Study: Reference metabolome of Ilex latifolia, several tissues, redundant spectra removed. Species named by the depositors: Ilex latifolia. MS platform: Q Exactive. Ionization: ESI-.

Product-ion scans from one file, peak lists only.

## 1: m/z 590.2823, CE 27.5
| Peak m/z | RA [%] |
| :--- | :--- |
| 61.988 | 100 |

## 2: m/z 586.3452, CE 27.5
| Peak m/z | RA [%] |
| :--- | :--- |
| 61.988 | 100 |

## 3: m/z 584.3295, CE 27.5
| Peak m/z | RA [%] |
| :--- | :--- |
| 61.988 | 100 |

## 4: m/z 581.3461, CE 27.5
| Peak m/z | RA [%] |
| :--- | :--- |
| 581.346 | 52 |
| 500.347 | 6 |
| 499.343 | 100 |

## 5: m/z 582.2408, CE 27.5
| Peak m/z | RA [%] |
| :--- | :--- |
| 61.988 | 100 |

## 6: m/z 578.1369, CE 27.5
| Peak m/z | RA [%] |
| :--- | :--- |
| 61.988 | 100 |

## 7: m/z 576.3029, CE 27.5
| Peak m/z | RA [%] |
| :--- | :--- |
| 61.988 | 100 |

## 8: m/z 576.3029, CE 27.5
| Peak m/z | RA [%] |
| :--- | :--- |
| 61.988 | 100 |

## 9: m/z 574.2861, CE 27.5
| Peak m/z | RA [%] |
| :--- | :--- |
| 61.988 | 100 |
| 59.014 | 4 |

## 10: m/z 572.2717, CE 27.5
| Peak m/z | RA [%] |
| :--- | :--- |
| 61.988 | 100 |

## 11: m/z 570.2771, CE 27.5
| Peak m/z | RA [%] |
| :--- | :--- |
| 510.291 | 3 |
| 61.988 | 100 |

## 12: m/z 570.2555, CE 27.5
| Peak m/z | RA [%] |
| :--- | :--- |
| 61.988 | 100 |
